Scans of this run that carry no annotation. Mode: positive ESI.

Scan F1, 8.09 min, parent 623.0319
(623.032 100)
(540.005 89)
(477.985 36)
(558.016 31)
(475.990 19)
(455.983 17)
(393.964 17)
(415.967 13)
(413.970 12)
(541.006 11)
(331.943 10)
(351.950 7)
(289.930 7)
(457.979 6)
(291.927 5)
(373.954 5)
(290.915 4)
(478.982 4)
(311.936 4)

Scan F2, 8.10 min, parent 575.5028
(575.503 100)
(184.865 19)
(95.052 18)
(346.782 18)
(109.071 16)
(137.105 13)
(93.036 12)
(123.089 10)
(263.220 10)
(71.048 9)
(239.222 8)
(135.087 8)
(97.035 7)
(438.181 7)
(81.034 6)
(264.224 6)
(238.895 6)
(90.944 6)

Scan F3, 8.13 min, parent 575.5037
(575.503 100)
(184.869 30)
(200.933 21)
(95.051 20)
(135.090 15)
(81.036 12)
(137.105 9)
(346.775 9)
(107.054 9)
(149.111 8)
(90.943 8)
(110.074 7)
(111.087 7)
(252.859 7)
(125.068 6)
(175.124 6)
(347.784 5)

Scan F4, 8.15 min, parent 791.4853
(791.486 100)
(198.954 50)
(216.967 12)
(194.983 7)
(575.507 7)
(489.261 6)
(576.507 5)
(284.801 4)
(511.232 4)
(184.868 3)
(325.200 3)
(513.255 3)
(535.238 2)
(394.785 2)
(342.764 2)
(437.194 2)
(789.475 2)
(410.764 2)
(493.226 2)
(601.550 2)
(200.937 2)
(717.432 2)
(438.723 2)
(537.249 2)
(244.834 2)

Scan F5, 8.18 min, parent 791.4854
(791.487 100)
(198.954 48)
(216.966 13)
(575.502 9)
(194.982 9)
(511.234 8)
(284.798 4)
(601.522 3)
(325.205 3)
(437.199 3)
(301.200 3)
(576.506 2)
(184.868 2)
(546.652 2)
(217.966 2)
(352.795 2)
(158.940 2)
(199.958 2)
(788.113 2)
(448.708 1)

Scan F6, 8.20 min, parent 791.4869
(791.485 100)
(198.954 78)
(194.982 14)
(575.501 11)
(216.967 8)
(511.237 6)
(325.203 5)
(489.260 4)
(576.509 4)
(199.958 4)
(284.800 3)
(535.239 3)
(461.205 3)
(301.194 2)
(184.867 2)
(313.263 2)

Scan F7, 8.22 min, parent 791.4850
(791.484 100)
(198.954 74)
(216.966 10)
(575.502 10)
(194.982 9)
(511.235 8)
(489.256 6)
(184.867 5)
(513.262 5)
(325.200 4)
(437.198 3)
(352.791 3)
(199.955 3)
(226.936 3)
(284.805 3)
(601.523 2)
(576.492 2)

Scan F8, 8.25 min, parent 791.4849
(791.485 100)
(198.954 59)
(194.983 9)
(216.968 8)
(576.500 7)
(575.504 6)
(325.201 5)
(511.244 4)
(284.799 4)
(184.870 4)
(601.521 4)
(301.198 3)
(513.254 3)
(489.255 3)
(199.956 3)
(437.195 3)
(176.967 3)
(789.457 2)
(226.936 2)
(346.779 2)
(512.236 2)

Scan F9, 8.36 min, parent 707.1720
(707.170 100)
(357.059 4)
(223.047 2)
(284.800 2)
(355.060 1)
(446.704 1)
(358.058 1)
(336.277 1)
(342.765 1)
(356.061 1)
(225.047 1)
(184.867 1)
(393.338 1)
(200.934 1)
(225.023 1)
(299.052 1)
(372.089 1)
(429.082 1)
(245.131 1)
(359.054 1)
(149.021 1)
(207.009 1)
(226.027 1)
(468.093 1)
(284.996 1)
(285.995 1)
(300.053 1)
(363.016 1)

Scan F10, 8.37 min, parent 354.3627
(354.365 100)
(256.248 36)
(230.122 10)
(133.071 6)
(310.347 5)

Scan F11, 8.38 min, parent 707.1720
(707.169 100)
(184.866 11)
(200.932 8)
(284.798 4)
(107.939 4)
(446.708 3)
(285.802 3)
(346.794 3)
(355.062 2)
(357.060 2)
(360.019 2)
(563.542 2)
(447.718 2)

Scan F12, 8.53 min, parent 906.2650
(355.060 100)
(239.078 84)
(429.084 80)
(359.020 44)
(221.066 38)
(430.082 37)
(299.052 31)
(360.019 19)
(356.063 19)
(503.102 17)
(281.037 17)
(225.025 14)
(415.037 13)
(431.077 11)
(240.076 11)
(295.092 11)
(341.016 10)
(432.076 10)
(300.049 10)
(357.054 9)
(352.790 8)
(149.017 8)
(167.031 8)
(417.031 7)
(313.102 7)
(342.764 7)
(241.079 6)
(301.051 6)

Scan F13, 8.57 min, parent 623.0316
(623.032 100)
(540.004 87)
(477.985 35)
(558.015 28)
(393.963 23)
(475.990 19)
(455.982 17)
(413.970 14)
(415.965 13)
(331.943 11)
(541.006 9)
(351.950 8)
(289.929 5)
(457.978 5)
(353.946 5)
(287.934 5)
(269.921 4)
(290.916 4)
(559.019 4)
(125.964 4)
(373.955 4)

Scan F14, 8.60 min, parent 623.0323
(623.032 100)
(540.004 85)
(477.985 33)
(558.016 27)
(393.964 20)
(475.990 18)
(455.982 17)
(413.970 13)
(415.967 12)
(541.007 10)
(331.943 9)
(351.949 8)
(457.979 7)
(289.931 5)
(353.947 4)
(478.987 4)
(395.959 4)
(125.964 4)
(329.947 4)
(290.914 4)

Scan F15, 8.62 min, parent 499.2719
(499.272 100)
(184.866 11)
(284.802 8)
(252.861 4)
(497.277 4)
(346.775 4)
(185.865 3)
(497.381 3)
(158.941 3)
(162.880 2)

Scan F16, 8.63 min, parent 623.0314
(623.032 100)
(540.004 83)
(477.985 31)
(558.015 25)
(393.965 19)
(475.989 19)
(455.983 17)
(413.970 13)
(415.965 10)
(331.944 9)
(541.006 8)
(351.950 7)
(457.980 5)
(269.924 5)
(353.945 4)
(289.931 4)
(373.956 4)
(478.983 4)
(125.964 4)

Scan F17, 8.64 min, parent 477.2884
(253.028 100)
(309.093 56)
(365.160 33)
(310.096 19)
(271.038 15)
(184.867 11)
(90.943 10)
(284.798 10)
(254.030 8)
(383.167 8)
(91.023 6)
(327.105 6)
(158.940 5)
(251.035 5)
(366.163 5)

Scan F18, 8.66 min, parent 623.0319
(623.031 100)
(540.003 78)
(477.986 33)
(558.015 23)
(475.988 18)
(455.981 15)
(393.963 15)
(413.971 10)
(541.006 9)
(415.965 9)
(331.942 8)
(351.950 8)
(289.931 5)
(457.978 4)
(353.946 4)

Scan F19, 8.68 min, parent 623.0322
(623.032 100)
(540.004 84)
(477.986 32)
(558.015 26)
(475.989 19)
(393.963 18)
(455.983 16)
(413.970 13)
(415.966 13)
(331.944 11)
(541.007 9)
(351.951 9)
(289.929 7)
(457.978 7)
(269.924 4)
(329.948 4)
(353.947 4)
(373.956 4)
(290.914 4)
(478.986 4)

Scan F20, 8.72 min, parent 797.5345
(194.983 100)
(797.531 26)
(794.500 18)
(795.517 17)
(603.531 10)
(198.956 8)
(625.521 6)
(577.519 6)
(601.524 6)
(176.971 5)
(602.528 5)
(626.524 5)
(284.802 5)
(623.507 5)
(463.222 4)
(578.523 3)
(342.761 3)
(195.988 3)
(226.938 3)
(793.518 3)

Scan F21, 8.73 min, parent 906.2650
(355.061 100)
(429.082 92)
(359.019 53)
(430.081 53)
(239.080 51)
(299.050 45)
(356.060 36)
(360.022 26)
(221.067 20)
(225.024 19)
(415.030 18)
(281.038 18)
(167.032 16)
(341.010 16)
(147.040 14)
(569.446 13)
(241.077 13)
(207.013 13)
(431.079 12)
(570.455 11)
(300.052 10)
(357.060 10)
(240.077 10)
(222.069 10)
(418.991 10)
(361.014 9)
(295.087 9)
(342.765 9)

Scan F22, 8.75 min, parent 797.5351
(194.983 100)
(797.533 15)
(794.497 12)
(795.509 10)
(198.954 10)
(603.531 9)
(158.941 6)
(195.984 5)
(625.518 5)
(604.532 4)
(626.524 4)
(446.708 4)
(515.269 4)
(336.284 3)

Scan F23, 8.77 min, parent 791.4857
(791.483 100)
(198.954 80)
(194.983 42)
(284.803 15)
(575.503 12)
(603.536 10)
(511.237 10)
(789.472 9)
(216.967 8)
(336.280 7)
(601.524 7)
(325.201 5)
(604.548 5)
(623.506 4)
(576.501 4)
(313.265 4)
(190.879 4)
(285.804 4)
(577.519 4)
(205.024 3)
(184.865 3)
(773.488 3)
(158.938 3)
(176.970 3)
(226.930 3)
(242.831 3)
(699.437 3)
(489.252 3)

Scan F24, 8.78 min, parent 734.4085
(336.280 100)
(662.452 28)
(337.283 22)
(372.258 15)
(626.470 11)
(664.454 11)
(663.455 10)
(284.801 7)
(698.433 5)
(700.433 5)
(338.286 4)
(374.252 4)

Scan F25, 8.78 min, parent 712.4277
(336.281 100)
(372.260 98)
(337.285 29)
(374.253 28)
(373.260 22)
(284.798 13)
(322.259 9)
(712.430 9)
(680.398 8)
(375.261 8)
(184.868 7)
(608.448 7)
(644.419 7)
(682.392 6)
(359.243 6)
(710.157 6)
(646.424 5)
(102.060 4)
(360.235 4)
(645.428 4)
(676.445 3)
(200.934 3)
(226.927 3)
(352.795 3)
(390.277 3)
(644.357 3)
(450.956 3)

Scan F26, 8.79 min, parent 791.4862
(791.483 100)
(198.955 82)
(194.982 27)
(284.802 14)
(789.467 12)
(216.964 9)
(489.254 8)
(603.532 8)
(575.511 8)
(437.198 5)
(176.970 4)
(190.885 4)
(577.517 4)
(303.819 4)
(226.933 4)
(301.202 4)
(342.763 4)
(601.521 3)
(511.246 3)
(604.538 3)
(199.957 3)
(216.905 3)
(576.499 3)
(320.853 3)
(352.807 3)
(339.281 3)

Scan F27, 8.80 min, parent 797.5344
(194.983 100)
(797.534 13)
(794.499 13)
(795.513 10)
(603.534 10)
(198.954 8)
(195.986 5)
(625.519 5)
(601.511 4)
(577.519 4)
(515.274 4)
(793.500 4)

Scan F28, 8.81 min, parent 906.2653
(355.061 100)
(429.083 100)
(239.078 58)
(299.048 49)
(221.066 37)
(359.017 35)
(225.026 32)
(430.085 30)
(356.059 28)
(149.021 23)
(360.019 22)
(415.032 20)
(341.007 18)
(281.038 17)
(431.083 15)
(284.805 13)
(295.092 12)
(300.049 12)
(357.055 12)
(284.995 11)
(167.033 10)
(361.018 10)
(240.075 9)
(301.053 9)
(150.020 7)
(373.076 7)
(158.938 6)
(147.043 6)

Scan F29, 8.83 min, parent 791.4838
(791.485 100)
(198.954 96)
(194.983 34)
(284.801 16)
(575.500 14)
(601.515 12)
(603.533 11)
(535.396 10)
(226.933 9)
(789.478 9)
(577.519 9)
(352.791 8)
(216.965 8)
(489.250 8)
(176.970 7)
(511.230 7)
(190.880 6)
(313.260 6)
(286.798 6)
(282.807 5)
(285.811 4)
(342.763 4)
(336.285 4)
(216.907 4)
(410.750 3)
(576.505 3)
(513.253 3)
(415.219 3)

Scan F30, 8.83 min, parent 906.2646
(355.060 100)
(429.084 89)
(299.050 59)
(239.080 52)
(359.020 46)
(356.060 34)
(430.084 33)
(431.086 29)
(225.025 25)
(357.065 24)
(221.067 23)
(415.029 21)
(167.033 17)
(149.020 17)
(341.009 16)
(360.019 15)
(284.803 15)
(240.079 14)
(284.993 12)
(281.036 12)
(361.023 12)
(490.054 9)
(295.084 9)
(358.058 9)
(418.989 9)
(73.011 8)
(373.080 8)
(300.053 8)

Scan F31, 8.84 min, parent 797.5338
(194.982 100)
(797.534 14)
(795.508 10)
(603.539 10)
(198.953 10)
(794.504 9)
(284.799 5)
(625.511 5)
(604.537 4)
(195.986 4)
(536.403 4)
(623.505 3)
(601.517 3)
(352.795 3)

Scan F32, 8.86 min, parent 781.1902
(781.191 100)
(357.055 6)
(355.059 6)
(356.057 4)
(431.085 3)
(225.028 3)
(299.046 3)
(371.089 3)
(358.059 2)
(223.048 2)
(779.474 2)
(429.073 2)
(373.087 2)
(300.051 2)
(342.008 2)
(361.016 2)
(286.995 2)
(779.518 2)
(432.080 2)
(301.048 2)
(285.995 2)
(352.789 2)
(284.995 1)
(372.081 1)
(359.018 1)
(297.074 1)
(343.001 1)
(132.960 1)

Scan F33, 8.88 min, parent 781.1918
(781.189 100)
(361.015 8)
(284.798 7)
(357.062 6)
(184.867 6)
(342.762 5)
(301.049 5)
(299.059 4)
(358.062 4)
(356.063 4)
(352.791 4)
(343.014 4)
(355.058 4)
(218.897 4)
(344.761 3)
(107.935 3)
(373.090 3)
(430.082 3)
(336.279 3)
(298.851 2)
(359.055 2)
(346.785 2)
(224.054 2)
(283.028 2)
(779.484 2)
(223.042 2)
(359.029 2)

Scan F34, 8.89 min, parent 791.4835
(791.484 100)
(198.954 69)
(194.983 30)
(575.501 13)
(216.968 12)
(789.469 12)
(603.530 10)
(489.264 9)
(284.803 9)
(226.933 8)
(601.524 8)
(511.238 6)
(576.506 5)
(352.793 5)
(190.879 5)
(216.904 5)
(158.941 4)
(437.201 4)
(623.496 4)
(339.280 4)
(191.878 3)
(535.227 3)
(327.214 3)
(403.744 3)
(463.211 3)
(199.960 3)
(577.517 3)
(176.966 3)

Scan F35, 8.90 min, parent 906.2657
(355.061 100)
(429.081 98)
(239.077 74)
(359.020 71)
(430.080 49)
(356.060 47)
(299.048 40)
(221.068 31)
(431.082 27)
(357.062 25)
(281.038 24)
(225.026 20)
(341.009 16)
(301.049 15)
(300.049 14)
(222.066 14)
(295.090 14)
(167.034 14)
(415.027 13)
(503.099 13)
(489.057 13)
(417.029 13)
(149.019 12)
(361.019 11)
(416.027 11)
(418.990 10)
(767.481 10)
(282.038 10)

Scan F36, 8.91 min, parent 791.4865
(791.485 100)
(198.954 71)
(194.983 55)
(789.451 15)
(216.968 13)
(284.797 12)
(603.537 10)
(601.509 10)
(575.497 8)
(511.240 7)
(216.907 7)
(226.932 7)
(489.256 6)
(577.514 6)
(342.764 6)
(352.791 5)
(158.937 5)
(282.806 5)
(95.053 4)
(623.490 4)
(604.526 4)
(438.198 4)
(766.523 4)
(190.880 3)
(302.809 3)
(576.511 3)
(437.188 3)
(313.267 3)

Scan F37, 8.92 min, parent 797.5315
(194.982 100)
(603.532 15)
(797.532 14)
(795.521 11)
(794.501 10)
(604.535 6)
(198.953 6)
(601.522 5)
(195.989 5)
(623.496 5)
(625.514 4)
(190.879 4)
(577.518 4)

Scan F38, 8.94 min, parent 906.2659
(355.062 100)
(429.083 89)
(430.084 44)
(359.022 43)
(299.050 40)
(356.061 39)
(239.078 38)
(221.067 27)
(431.079 24)
(360.023 17)
(357.059 17)
(300.048 15)
(341.010 15)
(225.026 15)
(147.039 13)
(361.016 13)
(281.035 13)
(149.021 12)
(295.091 11)
(240.080 11)
(415.033 10)
(167.033 10)
(342.008 9)
(416.026 9)
(418.993 9)
(503.104 8)
(284.997 8)
(284.799 7)

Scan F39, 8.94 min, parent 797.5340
(194.982 100)
(795.512 15)
(797.532 13)
(603.537 8)
(794.512 8)
(604.536 8)
(198.955 7)
(625.522 6)
(623.500 6)
(602.526 5)
(577.517 4)
(196.988 4)
(601.520 4)
(176.969 4)
(226.934 4)
(158.940 3)

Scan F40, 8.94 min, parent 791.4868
(791.484 100)
(198.956 71)
(194.983 66)
(426.353 22)
(575.503 20)
(284.805 19)
(789.474 18)
(216.968 14)
(603.533 12)
(489.259 12)
(601.517 11)
(576.505 9)
(577.514 9)
(285.798 9)
(352.793 8)
(339.277 7)
(199.957 7)
(325.204 6)
(427.354 6)
(602.521 6)
(226.933 6)
(535.242 6)
(302.814 6)
(176.970 6)
(313.262 6)
(511.227 5)
(515.289 5)
(513.250 5)

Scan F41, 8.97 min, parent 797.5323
(194.983 100)
(797.530 14)
(603.532 9)
(794.510 8)
(625.519 6)
(198.953 6)
(795.526 6)
(190.881 5)
(604.538 5)
(195.987 5)
(577.520 4)
(601.524 3)

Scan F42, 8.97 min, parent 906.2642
(355.060 100)
(429.083 71)
(299.047 52)
(359.019 47)
(239.079 39)
(430.080 36)
(356.063 29)
(225.024 29)
(357.060 27)
(221.065 25)
(431.079 16)
(341.006 13)
(360.022 12)
(300.049 12)
(240.079 11)
(281.035 11)
(167.032 11)
(295.092 11)
(361.020 10)
(284.803 10)
(415.029 10)
(432.079 8)
(503.106 8)
(285.000 8)
(147.040 8)
(149.018 8)
(906.268 7)
(417.030 6)

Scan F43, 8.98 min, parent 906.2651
(355.061 100)
(429.083 77)
(239.079 53)
(359.020 43)
(299.050 38)
(431.080 29)
(430.083 27)
(221.065 26)
(356.061 25)
(225.024 22)
(341.007 22)
(300.050 20)
(360.021 18)
(281.037 18)
(357.061 17)
(149.020 16)
(295.091 15)
(415.027 13)
(240.078 11)
(373.071 10)
(284.993 8)
(369.112 8)
(342.762 8)
(503.103 7)
(226.025 7)
(416.040 7)
(343.005 7)
(361.015 7)

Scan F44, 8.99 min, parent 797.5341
(194.983 100)
(797.538 15)
(795.524 10)
(603.532 10)
(794.503 8)
(226.934 6)
(195.988 6)
(604.537 5)
(625.521 5)
(601.528 4)
(198.957 4)
(352.791 4)
(284.800 4)
(176.970 3)

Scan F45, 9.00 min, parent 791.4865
(791.493 100)
(198.954 91)
(194.983 54)
(575.506 17)
(603.533 16)
(216.968 13)
(284.802 13)
(511.236 13)
(601.522 11)
(427.353 11)
(789.480 9)
(184.870 9)
(426.347 9)
(489.264 7)
(216.902 7)
(190.883 7)
(285.799 7)
(366.325 6)
(109.069 6)
(226.935 6)
(342.761 6)
(176.966 5)
(437.187 5)
(513.253 5)
(573.489 5)
(280.882 5)
(107.936 4)
(788.499 4)

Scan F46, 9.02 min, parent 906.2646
(355.060 100)
(429.082 72)
(359.020 42)
(239.079 41)
(299.050 34)
(225.024 29)
(281.037 25)
(431.082 25)
(356.059 24)
(430.085 19)
(221.066 17)
(167.034 17)
(415.029 16)
(300.051 14)
(149.020 13)
(341.008 13)
(360.023 13)
(295.089 12)
(357.055 11)
(358.061 10)
(222.066 9)
(352.793 9)
(361.019 9)
(240.080 7)
(489.055 7)
(296.095 7)
(418.988 7)
(284.803 6)

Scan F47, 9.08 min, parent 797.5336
(194.983 100)
(797.533 16)
(603.538 11)
(794.504 10)
(795.515 10)
(195.986 6)
(625.522 5)
(601.513 5)
(604.535 5)
(226.935 4)
(190.880 3)

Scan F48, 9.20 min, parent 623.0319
(623.031 100)
(540.004 94)
(477.986 34)
(558.016 33)
(393.963 24)
(475.989 19)
(455.983 18)
(413.970 15)
(415.967 13)
(331.944 11)
(541.004 10)
(351.951 9)
(289.930 8)
(457.979 7)
(329.950 6)
(353.947 5)
(478.984 5)
(290.914 5)
(333.941 4)
(559.019 4)
(269.922 4)
(373.956 4)
(352.936 4)

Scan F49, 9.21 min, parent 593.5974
(310.298 100)
(309.315 21)
(327.326 19)
(311.301 17)
(328.331 7)
(336.280 5)
(593.597 5)
(558.459 4)

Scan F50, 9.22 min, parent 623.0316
(623.032 100)
(540.003 90)
(477.984 29)
(558.014 27)
(475.990 20)
(393.963 17)
(455.982 17)
(413.970 14)
(415.963 13)
(331.945 11)
(541.009 8)
(289.929 7)
(351.950 6)
(333.939 6)
(373.955 5)
(559.016 5)
(287.935 4)
(269.925 4)
(391.964 4)
(478.977 4)
(457.980 4)

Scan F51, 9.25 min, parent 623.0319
(623.031 100)
(540.004 87)
(477.985 37)
(558.015 31)
(475.989 22)
(393.963 21)
(455.983 20)
(415.964 12)
(413.969 11)
(541.007 10)
(351.950 8)
(331.944 7)
(457.978 7)
(289.930 6)
(290.912 5)
(269.924 5)
(287.932 4)
(478.976 4)
(353.947 4)
(352.934 4)

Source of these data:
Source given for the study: Rivulariaceae
Instrument: maXis
Study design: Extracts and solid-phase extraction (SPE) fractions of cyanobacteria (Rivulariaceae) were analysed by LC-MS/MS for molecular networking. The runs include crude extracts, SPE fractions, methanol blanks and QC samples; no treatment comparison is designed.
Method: C18 reversed phase LC-MS/MS, maXis Q-TOF, ESI
Title: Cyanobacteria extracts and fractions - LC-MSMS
